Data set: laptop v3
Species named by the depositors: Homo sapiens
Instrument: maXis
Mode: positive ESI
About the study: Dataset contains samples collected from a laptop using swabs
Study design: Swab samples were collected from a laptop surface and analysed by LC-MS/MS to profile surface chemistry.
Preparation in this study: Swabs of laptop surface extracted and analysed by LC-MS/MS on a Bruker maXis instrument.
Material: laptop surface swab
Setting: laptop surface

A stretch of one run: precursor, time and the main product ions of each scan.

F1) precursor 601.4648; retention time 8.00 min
121.0962|2; 180.0007|2;
219.0264|2; 319.1635|2;
333.1659|3; 345.2035|8;
346.2046|3; 429.2944|2;
437.2247|2; 445.3158|2;
489.7311|2; 523.2048|2;
542.9088|2; 573.3906|2;
599.1968|2; 599.4372|7;
599.8687|2; 601.4654|100

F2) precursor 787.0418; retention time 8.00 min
184.0730|4; 226.9491|13;
366.1451|5; 403.2153|5;
485.3273|4; 566.3840|4;
583.4047|4; 588.5457|5;
649.4437|5; 699.4769|5;
717.4780|5; 752.4892|5;
764.8181|4; 765.4781|5;
771.7076|4; 783.5577|10;
784.5387|5; 787.0436|100

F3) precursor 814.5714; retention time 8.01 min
226.9527|7; 362.9261|8;
401.9264|6; 429.2803|5;
449.3027|5; 533.3802|5;
729.4580|5; 775.2360|5;
795.8604|5; 810.5330|9;
810.8975|6; 811.2031|6;
811.5066|7; 811.5740|9;
812.1882|5; 812.4918|5;
812.8793|10; 814.5729|100

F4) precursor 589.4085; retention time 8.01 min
109.0960|5; 127.0339|5;
149.0551|8; 153.0976|5;
165.0333|5; 185.1378|5;
236.8193|5; 307.1869|15;
333.1699|15; 334.1736|5;
335.1796|6; 339.2090|5;
346.2882|5; 375.2940|5;
499.0602|5; 587.4382|16;
587.4968|8; 589.4041|100

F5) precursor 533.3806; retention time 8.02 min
109.0685|2; 122.9937|2;
177.0853|2; 195.1389|2;
223.1383|2; 275.1542|3;
344.7086|3; 365.1964|4;
391.2843|3; 408.7989|2;
421.9536|2; 422.7260|2;
431.2644|2; 449.2826|8;
530.5300|2; 531.3011|3;
531.4241|3; 533.3782|100

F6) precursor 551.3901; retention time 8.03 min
129.0450|8; 145.0997|12;
159.1117|7; 169.0471|8;
177.1012|9; 184.8883|9;
187.8336|9; 211.1981|8;
239.1243|14; 280.7502|8;
283.2647|8; 298.3477|9;
461.3897|8; 548.3971|14;
548.4586|15; 549.3710|10;
549.4123|30; 551.3901|100

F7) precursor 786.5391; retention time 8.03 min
217.0759|4; 226.9515|5;
365.1387|15; 366.1471|7;
447.2969|6; 447.4017|4;
485.2960|4; 533.3740|5;
537.3380|4; 617.4435|5;
715.4816|4; 719.5204|5;
765.1451|7; 783.5656|11;
784.2383|4; 784.5085|7;
784.5540|8; 786.5356|100

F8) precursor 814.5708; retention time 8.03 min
226.9527|5; 235.9135|4;
393.3284|6; 477.3491|5;
533.3806|7; 534.3812|7;
677.4492|4; 763.5013|5;
768.8293|6; 771.5334|5;
786.5317|7; 795.5060|6;
801.2258|4; 810.5372|4;
811.5585|7; 812.5497|6;
812.6113|4; 814.5687|100

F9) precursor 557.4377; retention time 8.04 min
123.0489|1; 137.0956|1;
170.1191|1; 177.0457|1;
188.1717|1; 249.1103|1;
285.1017|1; 301.1427|1;
302.1425|2; 303.1522|2;
314.1897|1; 319.1841|1;
335.7375|1; 366.1956|1;
489.3485|1; 531.6835|1;
555.4169|2; 557.4368|100

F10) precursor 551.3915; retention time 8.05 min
108.0885|10; 111.1216|9;
163.0741|8; 168.0737|11;
239.1243|14; 273.1721|10;
295.2170|8; 298.1543|8;
314.2730|9; 429.2970|11;
461.8427|8; 483.3663|9;
505.3417|11; 532.0274|11;
548.3879|12; 549.3383|11;
549.4121|31; 551.3900|100

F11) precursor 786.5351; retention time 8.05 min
127.8978|3; 184.0709|6;
193.1275|4; 226.9489|4;
365.1307|9; 366.1483|5;
417.2897|4; 501.3588|4;
533.4272|4; 741.9740|3;
750.0367|5; 782.5595|5;
783.5651|5; 783.8380|6;
784.1731|5; 784.4852|4;
784.5886|3; 786.5367|100

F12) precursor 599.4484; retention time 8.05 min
167.1187|4; 226.9547|4;
282.1815|4; 310.3245|4;
317.1728|5; 343.1870|4;
345.2021|11; 346.2090|6;
370.9025|4; 393.3127|4;
492.8808|4; 535.3925|6;
542.6058|4; 583.5276|4;
596.7440|5; 597.3232|5;
597.4236|9; 599.4474|100

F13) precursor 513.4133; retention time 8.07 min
107.9628|1; 122.8333|1;
155.0154|1; 167.0756|1;
168.1388|1; 193.9305|1;
226.9455|1; 229.0774|1;
233.1153|1; 235.1345|1;
255.2181|2; 259.1180|2;
262.1839|2; 433.2506|1;
457.3895|1; 482.5016|2;
511.3949|6; 513.4125|100

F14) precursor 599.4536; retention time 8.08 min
157.1071|14; 173.1573|11;
215.0424|11; 317.1727|17;
331.1852|15; 345.2022|24;
365.1361|19; 390.2482|11;
396.3726|12; 419.1538|12;
540.2990|11; 557.3614|12;
595.4825|11; 596.3237|11;
596.3895|18; 597.3973|18;
597.4376|21; 599.4473|100

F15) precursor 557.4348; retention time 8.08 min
133.0702|14; 171.9792|12;
200.1774|14; 226.9490|10;
264.1905|10; 265.1869|10;
275.1355|10; 299.1626|14;
301.1282|14; 302.1794|10;
305.1582|10; 318.2787|10;
400.9942|11; 466.3339|10;
508.2937|10; 517.6118|10;
555.4176|47; 557.4386|100

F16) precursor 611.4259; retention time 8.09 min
207.1445|1; 267.1592|1;
329.2348|1; 340.2618|1;
359.1817|1; 365.1376|2;
476.3698|1; 538.6931|1;
580.8828|1; 584.6270|1;
591.3656|1; 607.4591|1;
608.4587|1; 608.7551|8;
609.0894|14; 609.4240|10;
609.7495|3; 611.4263|100

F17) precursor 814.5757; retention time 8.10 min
226.9489|8; 365.1392|4;
381.3636|4; 485.2881|5;
738.4946|4; 742.4988|4;
772.0248|4; 786.5574|4;
802.3118|4; 806.7060|4;
810.2747|4; 810.5744|5;
810.6229|5; 811.5776|6;
812.5727|7; 812.5924|4;
812.8617|4; 814.5724|100

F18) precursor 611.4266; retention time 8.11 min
49.9646|1; 260.2270|1;
301.1826|1; 331.1507|1;
411.3661|1; 439.8404|1;
470.7851|1; 576.8535|1;
591.5944|1; 591.6282|1;
605.1178|1; 608.4601|1;
608.7562|4; 609.0865|4;
609.4221|4; 609.7555|3;
611.4258|100

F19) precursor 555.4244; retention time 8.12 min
130.9956|3; 154.1355|4;
217.1092|4; 262.2550|3;
263.0639|3; 270.2170|4;
270.2759|3; 275.1259|6;
301.1417|4; 317.1589|3;
333.2442|4; 359.3913|3;
456.1788|4; 487.3101|3;
534.6292|4; 552.3513|4;
553.4267|9; 555.4262|100

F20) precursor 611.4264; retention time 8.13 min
411.3531|1; 444.3227|1;
608.4241|3; 608.7520|4;
609.0873|3; 609.4243|4;
609.7554|2; 609.8616|1;
611.4258|100

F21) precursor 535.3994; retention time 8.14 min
107.0826|10; 119.1307|11;
181.9485|10; 184.2032|11;
196.0996|9; 199.1438|10;
251.1357|12; 255.1613|10;
261.1389|9; 277.1451|10;
291.1688|9; 361.2675|10;
467.4045|11; 532.3887|17;
533.2695|10; 533.3983|24;
533.4675|10; 535.3977|100

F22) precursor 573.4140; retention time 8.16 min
317.1732|100; 318.1757|21;
319.1788|4; 573.4127|15

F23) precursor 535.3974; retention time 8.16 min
145.0859|12; 173.1364|15;
177.0067|15; 197.9747|12;
198.1261|12; 251.1314|16;
261.1519|16; 339.1724|12;
341.3084|12; 408.7965|13;
433.3086|14; 459.9490|13;
469.3081|13; 471.3337|19;
475.2477|15; 532.4469|16;
533.3788|37; 535.3928|100

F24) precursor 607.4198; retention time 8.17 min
122.8818|33; 183.0943|36;
188.1479|31; 197.9722|32;
225.1636|30; 269.2109|31;
294.2165|30; 321.1646|53;
335.1815|32; 363.2690|31;
392.6914|33; 415.2749|32;
458.3937|35; 493.2715|34;
494.2699|36; 495.2981|31;
553.8705|34; 605.4179|100

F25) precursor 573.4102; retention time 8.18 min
317.1710|100; 318.1752|24;
319.1830|6; 571.4140|7;
571.4517|6; 573.4086|20

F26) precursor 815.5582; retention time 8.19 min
156.0936|5; 226.9468|9;
265.9635|7; 493.2647|6;
505.3236|7; 561.3453|5;
720.2255|5; 740.4848|5;
779.3909|6; 787.0428|5;
802.8193|5; 811.5735|6;
812.0089|5; 812.5584|6;
813.0404|8; 813.5674|21;
813.8484|7; 815.5642|100

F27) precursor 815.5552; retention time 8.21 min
226.9540|4; 325.2140|4;
365.1288|4; 366.1312|4;
484.3524|4; 679.4379|6;
749.5366|4; 789.1402|4;
796.5162|4; 803.9028|4;
806.3486|4; 811.5593|4;
812.5459|5; 812.5849|6;
812.7006|4; 813.5576|16;
813.6287|5; 815.5615|100

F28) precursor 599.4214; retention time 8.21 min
75.8742|8; 107.0799|8;
160.1515|7; 184.8948|7;
265.0071|7; 295.2456|8;
317.1701|100; 318.1742|24;
345.2078|15; 387.3599|8;
429.2844|11; 431.3089|7;
573.4109|8; 596.3969|27;
596.8885|20; 597.1263|7;
597.4105|30; 597.4481|15

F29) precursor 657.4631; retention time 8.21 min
211.0922|18; 217.0871|10;
231.1089|10; 237.1070|10;
243.1171|10; 317.1671|10;
337.2723|10; 400.2015|11;
401.2214|57; 402.2299|14;
403.2355|12; 469.3597|21;
640.1793|13; 654.4394|12;
654.4958|10; 654.5271|19;
655.4526|15; 657.4661|100

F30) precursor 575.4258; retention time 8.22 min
317.1697|100; 318.1729|31;
319.1820|5; 573.4075|27;
575.4235|8

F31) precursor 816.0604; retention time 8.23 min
128.9502|4; 153.0947|4;
157.1265|4; 172.8612|4;
226.9524|4; 337.3719|4;
471.3657|5; 473.3565|7;
573.4206|5; 574.4022|4;
574.4354|4; 603.4470|4;
679.4504|5; 770.7665|5;
790.8584|4; 812.5541|5;
813.5549|14; 816.0605|100

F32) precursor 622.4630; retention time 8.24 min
144.0406|9; 169.0445|12;
191.0249|13; 197.9750|16;
217.0878|10; 225.1092|9;
235.1385|10; 262.1315|9;
287.1234|9; 291.1538|9;
318.1854|12; 336.1663|10;
357.1540|9; 616.5930|9;
619.4375|27; 620.3809|10;
620.4537|28; 622.4652|100

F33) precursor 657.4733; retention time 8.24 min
125.1067|15; 159.1294|13;
187.1422|14; 226.1396|13;
233.0704|18; 283.0374|14;
309.1348|14; 319.1883|16;
377.1929|22; 391.1981|15;
401.2294|45; 402.2313|20;
403.2411|20; 405.2242|16;
638.1300|14; 655.4610|15;
655.5198|18; 657.4744|100

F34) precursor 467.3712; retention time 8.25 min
97.0703|10; 114.8463|8;
129.9881|9; 200.1523|12;
259.1886|8; 278.7925|8;
284.2240|9; 320.3042|8;
337.1943|10; 405.2945|7;
419.2111|8; 423.2065|8;
424.4592|8; 437.8491|8;
440.6998|12; 455.0114|8;
464.3651|9; 467.3689|100

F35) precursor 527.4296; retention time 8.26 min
107.0886|12; 119.0937|12;
138.0268|14; 149.1256|11;
180.2144|12; 184.8910|18;
191.0394|12; 255.1484|13;
272.1719|11; 273.1438|15;
275.1711|19; 284.3011|12;
349.2366|11; 443.3263|15;
452.3092|11; 478.0091|12;
525.4183|16; 527.4256|100

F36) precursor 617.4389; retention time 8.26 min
119.0828|12; 169.9487|13;
186.1242|14; 250.2929|14;
283.1556|12; 288.9537|11;
291.2398|11; 331.1577|16;
333.1732|27; 335.1810|44;
359.1740|16; 363.2390|11;
376.2329|14; 614.4502|11;
614.5396|16; 614.7498|16;
615.4166|43; 617.4418|100

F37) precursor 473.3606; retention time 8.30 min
152.0685|9; 184.8836|11;
214.0870|10; 281.0679|6;
359.1270|8; 373.1476|5;
378.1733|5; 383.2871|7;
393.1841|7; 397.1092|11;
417.8195|12; 419.3410|8;
470.4630|9; 471.0089|9;
471.3463|29; 473.3604|100

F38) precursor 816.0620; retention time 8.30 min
233.1797|3; 351.3130|3;
365.1345|10; 474.3543|3;
474.4720|4; 592.8034|3;
647.4689|5; 713.4775|3;
719.9616|4; 756.5203|4;
769.4924|5; 771.2051|3;
792.3379|3; 812.5759|4;
813.5826|9; 813.8436|3;
814.0035|3; 816.0615|100

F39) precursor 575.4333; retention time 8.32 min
153.9305|11; 242.7499|9;
244.1586|9; 261.1515|8;
289.1448|8; 291.1584|9;
301.1786|10; 317.1693|17;
319.1867|86; 319.2319|9;
320.1918|23; 337.1006|16;
363.7773|9; 447.2612|10;
535.3787|8; 551.3788|10;
573.4163|32; 575.4260|100

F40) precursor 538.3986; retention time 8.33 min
128.9552|13; 129.9983|12;
157.0822|13; 187.1491|12;
188.1208|12; 238.1893|17;
247.1818|12; 254.2153|15;
435.8831|13; 458.4025|12;
467.3954|17; 467.6792|18;
469.3705|14; 471.3389|36;
488.1266|14; 535.4034|29;
536.4081|19; 538.3983|100

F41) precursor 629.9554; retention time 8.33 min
73.0742|30; 173.1533|82;
185.1399|48; 226.9504|76;
231.1949|40; 313.2014|65;
345.2130|82; 371.2321|29;
561.4041|44; 563.4338|31;
605.8747|37; 609.3843|30;
626.4307|34; 626.5169|51;
627.4705|100; 627.7768|30;
628.3926|42; 628.4316|40

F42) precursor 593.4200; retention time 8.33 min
97.0625|29; 136.0481|28;
172.0758|31; 218.0419|32;
243.0909|25; 253.1449|52;
275.1687|28; 313.1940|48;
320.2294|29; 347.8110|26;
385.2209|28; 482.3316|28;
485.3962|28; 553.8896|33;
590.4500|83; 591.4190|75;
591.4521|56; 593.4260|100

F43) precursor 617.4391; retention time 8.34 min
58.9114|7; 109.0676|8;
171.0420|7; 207.1012|9;
240.9686|7; 309.1888|7;
317.1840|7; 333.1699|43;
335.1814|10; 341.3192|7;
361.2292|10; 527.4399|8;
575.3887|10; 613.4711|7;
613.9046|7; 614.4576|13;
615.4238|22; 617.4422|100

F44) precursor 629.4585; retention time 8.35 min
115.1110|19; 173.1518|26;
185.1327|19; 243.1704|17;
244.2459|20; 249.1066|17;
345.2067|33; 346.2046|23;
371.2304|17; 375.2144|30;
508.9853|21; 609.1001|22;
625.9288|18; 626.4218|39;
626.4919|23; 627.4321|91;
627.4657|95; 629.4634|100

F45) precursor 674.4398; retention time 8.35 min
129.9885|9; 265.9653|11;
317.1739|18; 361.2385|14;
362.2415|11; 389.2279|13;
391.2396|17; 417.2278|18;
431.3437|9; 538.4223|9;
640.4474|100; 640.9485|91;
641.4531|43; 641.9583|12;
671.4954|21; 672.5068|38;
672.5533|11; 672.7703|11

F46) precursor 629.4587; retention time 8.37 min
214.1519|28; 226.9551|18;
311.2222|18; 317.1797|23;
320.1933|27; 333.1718|20;
345.2058|27; 347.2186|32;
349.2077|18; 487.3283|23;
543.4083|20; 625.9271|29;
626.4275|32; 626.9124|28;
627.3757|22; 627.4733|100;
627.7531|17; 627.9055|18

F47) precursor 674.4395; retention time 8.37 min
226.9508|17; 265.9620|19;
317.1710|6; 337.0980|8;
361.2333|10; 411.3608|8;
417.2281|26; 418.2190|7;
465.0305|7; 469.9318|14;
519.3245|7; 640.4443|100;
640.9490|44; 641.4497|32;
641.9466|14; 654.1890|7;
671.4994|34; 672.4887|11

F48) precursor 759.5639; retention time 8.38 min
149.0580|18; 165.0516|29;
345.2057|18; 347.1741|22;
421.2704|24; 473.2842|26;
501.2865|43; 502.2818|22;
503.2966|27; 534.4093|19;
722.9546|22; 756.0036|20;
756.1536|23; 756.2798|18;
756.4993|28; 756.8459|32;
757.5190|59; 759.5596|100

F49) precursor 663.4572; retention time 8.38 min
233.0072|6; 233.0784|13;
319.2451|5; 349.1915|7;
361.2375|12; 365.1486|8;
377.2256|6; 386.2096|7;
405.2243|11; 458.3340|6;
461.0554|9; 467.3705|10;
545.3549|5; 596.4174|6;
631.6652|7; 660.4795|9;
661.4664|100; 663.4612|58

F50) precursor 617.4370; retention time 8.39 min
97.0700|5; 111.0463|5;
120.9909|6; 151.9774|6;
235.0950|6; 239.0210|5;
261.1459|7; 307.1942|5;
329.1754|7; 331.1698|6;
333.1682|22; 335.2081|5;
336.1859|6; 363.2190|7;
488.1163|6; 615.4351|12;
615.4477|17; 617.4372|100

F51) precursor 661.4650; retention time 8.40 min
109.0972|14; 195.0982|11;
233.0761|18; 261.1433|13;
319.1902|12; 361.2390|13;
383.2299|11; 403.2445|12;
405.2228|33; 406.2316|9;
489.3524|16; 505.3785|13;
505.4197|11; 547.4066|11;
634.4388|12; 658.4673|15;
659.4708|14; 661.4612|100

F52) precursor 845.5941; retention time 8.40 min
132.0602|9; 226.9449|12;
271.0437|10; 397.0092|9;
401.9614|9; 449.2132|10;
471.3747|10; 521.8173|9;
561.3352|11; 561.4058|12;
589.3937|15; 801.1877|9;
824.5427|9; 842.5585|13;
842.6143|16; 843.5933|53;
844.0892|43; 845.5870|100

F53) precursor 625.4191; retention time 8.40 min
192.1590|10; 236.1552|11;
261.1089|11; 272.6962|10;
283.1480|11; 287.2146|12;
345.2099|11; 485.3569|11;
544.3774|11; 559.4381|11;
602.3977|12; 607.5822|15;
611.4065|11; 622.4404|23;
622.4721|18; 623.4401|25;
623.4854|32; 625.4196|100

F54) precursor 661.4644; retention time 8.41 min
109.1018|15; 201.1145|11;
249.1384|17; 257.8509|12;
263.1141|11; 303.1510|11;
361.2250|27; 366.1361|15;
377.2246|16; 403.2380|24;
405.2212|14; 489.3562|15;
573.4136|14; 623.4565|11;
658.4767|12; 659.4694|37;
659.5112|15; 661.4589|100

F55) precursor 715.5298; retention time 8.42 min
151.9673|7; 273.1852|7;
335.1801|7; 403.2394|8;
429.2600|14; 431.2478|8;
431.2881|10; 432.2737|8;
433.2148|9; 500.3651|7;
649.4949|7; 698.4662|8;
712.5180|7; 712.9701|8;
713.4523|9; 713.4925|13;
713.9649|21; 715.5273|100

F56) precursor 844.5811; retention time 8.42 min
262.2150|6; 265.1501|6;
328.2050|7; 363.9917|7;
434.9433|6; 451.2715|6;
531.3623|8; 587.3599|10;
667.4219|9; 774.5244|9;
807.5187|7; 821.8177|7;
822.5245|7; 826.5547|7;
841.5792|15; 842.5826|23;
842.6252|13; 844.5786|100

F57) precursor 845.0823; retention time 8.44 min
165.0812|14; 226.9527|28;
253.1405|11; 265.9635|19;
337.1270|11; 362.9294|13;
643.4197|12; 773.7056|12;
775.3271|12; 800.8712|12;
812.5793|12; 828.1907|12;
837.2167|12; 841.2146|12;
841.5871|25; 842.5914|42;
843.0810|13; 845.0807|100

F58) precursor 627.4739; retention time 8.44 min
95.0798|9; 107.0799|9;
156.0638|9; 187.1012|9;
330.2039|9; 343.1855|14;
344.7086|11; 345.2044|19;
347.2115|19; 371.2456|13;
376.2061|10; 454.4240|10;
561.4326|9; 598.2651|9;
625.4259|39; 625.4615|13;
625.9223|14; 627.4761|100

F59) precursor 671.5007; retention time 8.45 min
158.9577|8; 265.9616|10;
345.2327|6; 347.2188|8;
361.2359|26; 391.2359|7;
401.2337|6; 417.2238|16;
418.2295|14; 499.3503|8;
612.4384|6; 640.4351|6;
640.4570|7; 643.8183|6;
668.9727|10; 669.4590|22;
669.9675|9; 671.5071|100

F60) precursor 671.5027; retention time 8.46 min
158.9668|5; 204.1001|5;
269.1660|5; 317.1687|5;
347.2273|5; 361.2279|10;
363.2325|4; 375.2531|5;
391.2414|13; 417.2222|23;
454.1389|4; 499.3482|5;
507.0313|5; 653.6823|7;
668.4481|8; 669.4573|25;
669.9632|20; 671.5020|100

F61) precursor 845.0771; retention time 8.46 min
265.9579|11; 287.2134|4;
319.1841|4; 323.1087|4;
362.9218|6; 381.8262|4;
498.9036|5; 540.3878|4;
643.4398|5; 764.5602|4;
799.5192|4; 808.5557|4;
815.0541|4; 823.5655|5;
841.5693|6; 842.5971|11;
843.0425|5; 845.0801|100

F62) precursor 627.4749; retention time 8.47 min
94.9284|12; 105.0705|12;
133.1060|14; 235.0889|12;
313.1147|12; 314.1993|16;
314.2628|12; 343.1941|15;
345.2030|35; 346.2060|13;
459.3533|13; 552.3563|12;
569.3610|12; 595.4314|14;
624.4009|13; 625.4193|33;
625.4424|16; 627.4728|100

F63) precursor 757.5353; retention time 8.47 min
46.9974|5; 121.0691|5;
158.9626|8; 261.1367|6;
501.2787|19; 502.2859|6;
503.2964|12; 588.8410|4;
623.4501|4; 669.9039|5;
687.4877|5; 692.5892|4;
723.6913|5; 745.2199|6;
753.5123|5; 754.5861|5;
755.5076|8; 757.5342|100

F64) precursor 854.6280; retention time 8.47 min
129.9861|14; 158.9639|30;
226.9510|17; 227.9516|19;
345.2036|18; 362.9104|17;
543.3271|16; 547.3628|14;
569.3427|15; 597.4108|14;
598.4193|18; 599.4317|15;
692.8352|13; 710.7454|13;
784.2207|14; 851.5629|15;
852.5567|15; 854.6232|100

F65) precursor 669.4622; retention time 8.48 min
158.9605|5; 226.9500|12;
232.1323|5; 265.9649|7;
361.2304|9; 391.2448|5;
401.9334|5; 411.3591|8;
416.3068|7; 417.2238|17;
611.3948|6; 666.4789|12;
666.7921|8; 667.1931|6;
667.4361|10; 667.4918|17;
667.7558|7; 669.4637|100

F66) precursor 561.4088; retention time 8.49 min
156.1607|5; 182.9627|5;
203.0933|5; 215.0269|6;
215.0590|5; 249.1289|7;
268.2599|9; 284.0416|6;
303.2056|5; 307.2110|5;
400.2362|5; 444.2194|5;
464.3800|5; 516.4113|5;
523.8624|6; 558.4451|8;
559.3929|13; 561.4106|100

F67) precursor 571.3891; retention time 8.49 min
123.1172|17; 226.9535|16;
261.1429|34; 276.1544|14;
290.2313|13; 315.1552|40;
317.1664|22; 318.1744|15;
319.1776|14; 333.1662|15;
417.2489|15; 417.3256|15;
501.4465|13; 505.3860|17;
568.8689|14; 569.3227|20;
569.4177|30; 571.3848|100

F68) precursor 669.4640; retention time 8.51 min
226.9506|3; 265.9613|2;
361.2294|6; 413.2613|2;
532.4132|2; 601.4536|2;
649.4276|2; 656.2255|2;
659.4080|2; 666.4746|3;
666.4885|3; 666.7431|2;
666.7764|2; 667.1177|3;
667.4323|2; 667.4578|2;
667.4990|4; 669.4658|100

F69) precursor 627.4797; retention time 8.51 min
219.0618|6; 247.0928|3;
262.1512|3; 311.3011|3;
345.2032|5; 346.2137|4;
347.2252|8; 455.3288|4;
480.0186|3; 523.1039|3;
562.4071|3; 571.0684|4;
608.7595|3; 617.3610|3;
624.4973|4; 625.4338|7;
625.4995|3; 627.4775|100

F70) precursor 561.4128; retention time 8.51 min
156.9797|6; 179.1078|7;
199.0925|6; 249.1127|9;
275.1226|7; 279.1538|8;
306.1671|7; 309.2541|8;
333.2433|6; 361.2813|7;
370.2601|8; 541.3431|7;
543.4178|9; 559.3858|6;
559.4134|9; 559.5104|11;
559.6730|8; 561.4097|100

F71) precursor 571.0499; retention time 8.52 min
245.7327|16; 283.3155|15;
307.1421|15; 315.1557|36;
315.1951|25; 316.1577|17;
316.2273|15; 317.1716|31;
318.1681|15; 319.1867|20;
364.2924|16; 417.3334|38;
505.3862|20; 559.4055|18;
562.4951|15; 567.8275|18;
569.4335|25; 571.0520|100

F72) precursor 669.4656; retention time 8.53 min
226.9518|2; 256.9612|1;
265.9612|1; 333.2078|1;
361.2397|1; 385.2064|1;
387.2150|1; 418.2331|1;
546.6623|1; 665.6890|1;
666.4724|2; 667.0928|1;
667.3117|1; 667.4290|2;
667.4770|2; 667.5167|2;
667.8322|1; 669.4640|100

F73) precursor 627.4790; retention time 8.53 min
151.0766|4; 219.0586|7;
226.9558|5; 227.1277|5;
229.1972|4; 313.1335|4;
317.1769|4; 332.2853|5;
343.1971|4; 345.2029|14;
346.2192|4; 347.2210|10;
481.4656|4; 624.4062|5;
624.4894|8; 625.4105|11;
625.4431|7; 627.4773|100

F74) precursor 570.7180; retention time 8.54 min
129.0790|12; 129.9839|12;
145.0544|12; 215.1789|13;
233.0819|12; 245.1593|14;
315.1556|27; 315.2377|12;
316.1513|15; 317.1750|28;
344.2330|13; 395.1491|16;
417.3123|12; 417.3400|13;
488.3315|12; 505.3829|17;
567.9217|12; 570.7230|100
